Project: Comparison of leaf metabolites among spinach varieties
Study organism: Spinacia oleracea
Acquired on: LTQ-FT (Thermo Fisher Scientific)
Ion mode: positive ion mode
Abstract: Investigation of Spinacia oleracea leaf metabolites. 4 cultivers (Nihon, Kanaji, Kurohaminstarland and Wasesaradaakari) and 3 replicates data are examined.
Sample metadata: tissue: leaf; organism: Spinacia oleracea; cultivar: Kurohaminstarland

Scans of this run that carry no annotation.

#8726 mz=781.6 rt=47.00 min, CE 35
Strong (50-100%) at m/z 500.3; 502.3; 520.3.
Medium (10-50%) at m/z 317.5; 501.4; 503.4; 504.4; 518.3; 519.4; 553.4; 601.1; 606.2; 618.9; 625.7; 697.3; 721.4; 722.4; 735.4; 761.4.
Weak (0-10%) at m/z 305.2; 521.2; 576.4; 601.8; 620.8; 639.6; 642.5; 669.5; 671.6; 683.5; 723.2; 726.4; 736.5; 738.0; 745.2; 759.3; 763.4.

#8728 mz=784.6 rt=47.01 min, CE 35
Strong (50-100%) at m/z 504.4; 643.5.
Medium (10-50%) at m/z 387.4; 491.8; 502.2; 520.4; 522.4; 723.9.
Weak (0-10%) at m/z 271.4; 289.1; 319.3; 463.1; 470.6; 472.1; 476.3; 484.1; 519.2; 528.2; 529.3; 575.1; 601.2; 603.5; 625.1; 670.4; 725.1; 738.4; 766.5.

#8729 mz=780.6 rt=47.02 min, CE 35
Strong (50-100%) at m/z 500.4; 501.5; 502.6; 548.2; 668.0; 734.9; 736.3.
Medium (10-50%) at m/z 337.2; 359.1; 417.1; 510.5; 520.1; 585.9; 597.3; 600.5; 617.9; 627.2; 704.9; 705.8; 707.4; 721.1; 737.2; 744.8.
Weak (0-10%) at m/z 455.3; 467.2; 478.0; 496.4; 544.5; 575.6; 638.3; 639.5; 663.2; 701.3; 761.9.

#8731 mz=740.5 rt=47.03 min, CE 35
Strong (50-100%) at m/z 599.4.

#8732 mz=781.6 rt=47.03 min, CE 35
Strong (50-100%) at m/z 500.3; 502.3; 518.3; 520.2; 521.3; 721.2.
Medium (10-50%) at m/z 299.2; 327.1; 392.4; 425.5; 451.3; 454.3; 455.5; 458.1; 501.3; 503.5; 519.4; 548.7; 575.4; 577.3; 580.1; 585.2; 598.4; 606.3; 683.7; 736.6; 763.2.
Weak (0-10%) at m/z 450.5; 516.4; 597.6; 609.5; 671.1; 699.0; 722.6; 735.1; 736.0.

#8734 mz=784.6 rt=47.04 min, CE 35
Strong (50-100%) at m/z 502.2.
Medium (10-50%) at m/z 319.4; 351.3; 504.3; 505.6; 520.5; 522.3; 541.4; 601.1; 643.4; 738.3; 744.1.
Weak (0-10%) at m/z 245.9; 387.6; 575.2.

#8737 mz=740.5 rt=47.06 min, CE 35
Strong (50-100%) at m/z 599.5.

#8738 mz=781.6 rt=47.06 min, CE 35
Strong (50-100%) at m/z 500.3; 502.7; 520.3; 620.8; 759.1.
Medium (10-50%) at m/z 266.2; 315.1; 399.5; 443.8; 455.4; 470.4; 501.3; 503.5; 504.2; 518.4; 542.4; 585.6; 597.5; 609.5; 626.5; 653.5; 671.0; 683.3; 698.3; 707.6; 721.8; 735.0; 749.4; 755.3; 764.8.
Weak (0-10%) at m/z 267.3; 291.2; 311.3; 596.6; 641.5; 670.1.

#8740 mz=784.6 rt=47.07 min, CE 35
Strong (50-100%) at m/z 502.3; 504.4; 643.4.
Medium (10-50%) at m/z 437.3; 518.5; 522.4; 553.6; 567.4; 601.5; 629.9; 768.6.
Weak (0-10%) at m/z 299.2; 319.6; 360.1; 387.5; 449.5; 465.1; 531.1; 560.3; 572.6; 595.4; 599.5; 618.4; 642.5; 686.6; 722.2; 725.5; 738.6; 752.2; 765.2.

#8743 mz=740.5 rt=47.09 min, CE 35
Strong (50-100%) at m/z 599.4.

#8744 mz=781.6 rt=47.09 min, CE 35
Strong (50-100%) at m/z 500.3; 502.3.
Medium (10-50%) at m/z 317.2; 373.1; 487.9; 501.4; 503.2; 518.4; 520.2; 597.9; 601.3; 671.3; 722.0; 735.1; 738.5; 758.0; 763.1.
Weak (0-10%) at m/z 286.2; 319.2; 444.0; 453.5; 457.3; 478.7; 499.1; 519.4; 521.5; 554.6; 569.7; 598.7; 609.2; 614.8; 618.2; 620.8; 749.8; 759.9; 764.6.

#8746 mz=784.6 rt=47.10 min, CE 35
Strong (50-100%) at m/z 643.3.
Medium (10-50%) at m/z 387.2; 431.4; 504.5; 520.2; 527.2; 601.6; 624.8; 642.1; 676.4; 690.3; 750.4.
Weak (0-10%) at m/z 311.3; 319.0; 502.4; 506.4; 522.2; 523.2; 531.4; 539.3; 572.3; 635.3; 645.7; 738.3; 739.5.

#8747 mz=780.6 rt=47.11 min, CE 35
Strong (50-100%) at m/z 500.4; 502.4; 518.3; 624.2.
Medium (10-50%) at m/z 317.2; 318.9; 372.1; 446.3; 499.7; 503.3; 520.4; 553.4; 662.1; 663.6; 712.7; 721.2; 762.3.
Weak (0-10%) at m/z 501.5; 596.3; 608.3.

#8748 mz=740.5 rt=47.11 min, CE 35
Strong (50-100%) at m/z 599.4.

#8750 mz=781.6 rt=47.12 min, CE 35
Strong (50-100%) at m/z 500.7; 501.4; 502.4.
Medium (10-50%) at m/z 227.2; 297.1; 317.4; 453.4; 503.5; 504.5; 519.3; 520.0; 521.6; 598.7; 618.8; 624.9; 630.6; 675.8; 678.4; 683.5; 725.6; 726.5; 734.8; 738.9; 759.8; 763.4.
Weak (0-10%) at m/z 431.3; 446.3; 597.8; 609.2; 620.7; 722.3; 761.9.

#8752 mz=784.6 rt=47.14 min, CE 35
Strong (50-100%) at m/z 387.4; 504.3; 520.3; 643.4.
Medium (10-50%) at m/z 502.3; 519.0; 522.5; 575.4; 601.4; 766.5.
Weak (0-10%) at m/z 319.4; 725.6.

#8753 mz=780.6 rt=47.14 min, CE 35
Strong (50-100%) at m/z 500.4; 502.3; 518.3; 762.5.
Medium (10-50%) at m/z 299.3; 308.2; 336.2; 501.5; 520.4; 544.0; 554.0; 597.3; 599.4; 608.4; 630.2; 636.6; 639.4; 697.3; 720.9; 731.0; 731.8; 735.0.
Weak (0-10%) at m/z 283.5; 327.2; 380.4; 446.3; 453.3; 457.4; 486.3; 504.4; 615.5; 620.7; 702.3; 743.6; 757.9; 764.7.

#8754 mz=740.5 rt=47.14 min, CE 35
Strong (50-100%) at m/z 599.4.

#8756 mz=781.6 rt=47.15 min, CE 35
Strong (50-100%) at m/z 501.5; 502.5; 517.8; 520.3; 554.3.
Medium (10-50%) at m/z 317.3; 318.4; 321.5; 483.4; 500.3; 503.7; 504.5; 518.5; 521.4; 597.9; 613.6; 617.4; 619.0; 621.0; 623.3; 632.5; 660.0; 670.5; 696.7; 701.9; 706.7; 710.4; 721.1; 722.3; 725.3; 730.0; 735.2; 737.0; 738.5; 761.5; 765.2.

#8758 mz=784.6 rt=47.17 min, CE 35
Strong (50-100%) at m/z 502.4; 520.4; 522.3; 643.4.
Medium (10-50%) at m/z 336.8; 349.2; 387.4; 426.3; 504.5; 506.5; 527.3; 553.3; 601.4; 625.1; 725.6; 741.5; 748.6.
Weak (0-10%) at m/z 415.2; 599.7; 686.4.

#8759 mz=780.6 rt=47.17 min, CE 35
Strong (50-100%) at m/z 500.2; 502.3; 549.1.
Medium (10-50%) at m/z 290.8; 369.2; 393.2; 455.0; 457.2; 483.3; 517.5; 518.6; 553.3; 569.7; 589.5; 595.2; 597.8; 608.4; 618.6; 639.1; 682.4; 721.1; 736.2; 742.7; 758.9; 765.3.
Weak (0-10%) at m/z 319.1; 476.5; 567.6; 607.6; 737.4.

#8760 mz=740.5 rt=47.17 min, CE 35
Strong (50-100%) at m/z 599.4.

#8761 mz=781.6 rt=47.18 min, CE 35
Strong (50-100%) at m/z 500.4; 502.4; 520.5; 599.4.
Medium (10-50%) at m/z 391.1; 453.2; 501.1; 503.6; 518.4; 521.3; 591.3; 596.4; 597.3; 608.2; 618.1; 618.8; 641.4; 646.5; 699.7; 707.3; 721.2; 722.3; 735.4; 738.6; 746.6; 762.0; 763.4.
Weak (0-10%) at m/z 444.2; 449.4; 519.5; 587.4; 652.5; 665.2; 698.2; 737.3; 759.9.

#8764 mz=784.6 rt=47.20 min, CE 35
Strong (50-100%) at m/z 502.4; 504.4; 575.6; 643.7.
Medium (10-50%) at m/z 313.3; 332.5; 339.7; 369.3; 387.4; 410.0; 520.4; 522.5; 525.3; 598.6; 643.1; 688.5; 741.2; 741.8; 748.2.
Weak (0-10%) at m/z 419.4; 453.4; 516.6.

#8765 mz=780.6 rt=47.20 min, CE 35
Strong (50-100%) at m/z 502.4; 608.3; 639.5.
Medium (10-50%) at m/z 333.2; 453.3; 496.4; 500.3; 503.4; 518.2; 520.3; 595.5; 597.2; 597.9; 617.8; 638.9; 642.5; 667.4; 694.0; 721.2; 761.5; 762.3.
Weak (0-10%) at m/z 309.1; 409.4; 455.1; 478.1; 568.1; 600.6.

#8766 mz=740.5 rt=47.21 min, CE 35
Strong (50-100%) at m/z 599.4.

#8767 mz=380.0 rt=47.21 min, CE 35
Strong (50-100%) at m/z 311.9.

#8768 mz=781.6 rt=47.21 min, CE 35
Strong (50-100%) at m/z 500.4; 502.4.
Medium (10-50%) at m/z 443.5; 453.1; 463.5; 498.1; 501.5; 503.4; 518.4; 520.2; 533.4; 567.4; 599.5; 609.3; 620.1; 651.4; 721.4; 761.8; 763.1; 772.1.
Weak (0-10%) at m/z 319.4; 320.8; 457.4; 475.4; 521.3; 524.8; 530.0; 541.7; 588.7; 597.4; 598.4; 636.7; 693.5; 717.2; 723.5; 763.8.

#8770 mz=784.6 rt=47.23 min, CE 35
Strong (50-100%) at m/z 502.4; 504.3; 643.5.
Medium (10-50%) at m/z 520.5; 546.6; 656.1; 697.9; 738.7.
Weak (0-10%) at m/z 382.5; 428.4; 506.3; 522.4; 601.3; 622.6; 687.8; 766.3.

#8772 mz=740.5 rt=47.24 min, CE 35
Strong (50-100%) at m/z 599.4.

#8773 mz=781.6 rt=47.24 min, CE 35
Strong (50-100%) at m/z 501.5; 502.4; 520.6; 593.2; 605.2; 721.1; 722.5.
Medium (10-50%) at m/z 283.3; 297.4; 404.2; 439.2; 444.0; 492.9; 500.3; 503.2; 541.2; 599.7; 608.6; 609.6; 627.5; 639.1; 643.1; 707.7; 713.1; 755.5; 764.3.
Weak (0-10%) at m/z 391.0; 598.4; 669.5; 671.4.

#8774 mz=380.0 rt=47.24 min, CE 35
Strong (50-100%) at m/z 311.9.

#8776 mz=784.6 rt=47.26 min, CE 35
Strong (50-100%) at m/z 502.4; 522.3; 643.3.
Medium (10-50%) at m/z 331.5; 387.5; 477.1; 504.5; 520.4; 533.5; 553.4; 572.6; 600.5; 601.4; 654.0; 738.3; 766.6.
Weak (0-10%) at m/z 307.3; 313.4; 319.0; 319.6; 360.4; 392.4; 445.9; 453.1; 590.6; 599.7; 610.7; 725.5.

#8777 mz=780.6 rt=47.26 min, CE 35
Strong (50-100%) at m/z 500.0; 502.4; 618.3; 721.3.
Medium (10-50%) at m/z 228.9; 253.3; 308.2; 313.1; 318.3; 399.4; 494.1; 497.2; 500.6; 505.5; 518.2; 520.1; 553.3; 569.4; 587.0; 595.8; 597.4; 630.7; 664.4; 668.4; 678.6; 736.2; 738.7; 743.8.
Weak (0-10%) at m/z 350.4; 496.6; 524.2; 554.4; 583.3; 600.5; 681.3; 739.5.

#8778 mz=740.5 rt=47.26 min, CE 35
Strong (50-100%) at m/z 599.4.

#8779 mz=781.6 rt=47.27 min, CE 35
Strong (50-100%) at m/z 500.3; 502.3; 518.2; 553.2.
Medium (10-50%) at m/z 455.4; 456.2; 501.5; 503.5; 516.2; 519.8; 520.6; 521.4; 553.9; 593.6; 594.3; 597.6; 620.9; 650.9; 677.3; 722.5; 748.8.
Weak (0-10%) at m/z 289.3; 425.2; 492.0; 498.6; 506.4; 531.4; 593.0; 618.9; 666.4; 678.6; 682.5; 721.6; 735.1; 735.9; 761.6.

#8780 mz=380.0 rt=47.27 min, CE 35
Strong (50-100%) at m/z 311.9.

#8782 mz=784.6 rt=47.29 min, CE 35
Strong (50-100%) at m/z 502.5; 504.4; 643.5.
Medium (10-50%) at m/z 293.6; 470.4; 610.5; 633.4; 738.8; 765.8; 766.4.
Weak (0-10%) at m/z 387.0; 474.2; 585.3; 599.6; 601.2; 686.8; 741.6.

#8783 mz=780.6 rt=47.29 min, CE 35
Strong (50-100%) at m/z 500.5; 520.3.
Medium (10-50%) at m/z 334.7; 336.5; 361.3; 371.4; 502.4; 537.2; 586.5; 587.6; 597.2; 599.3; 616.4; 626.4; 640.2; 664.6; 681.9; 720.3; 721.5; 736.2; 737.4; 743.7; 762.2.
Weak (0-10%) at m/z 241.2; 353.9; 360.3; 416.3; 421.2; 445.6; 449.4; 455.5; 462.6; 604.2; 615.5; 682.5; 724.7.

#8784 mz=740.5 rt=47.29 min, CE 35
Strong (50-100%) at m/z 599.3.
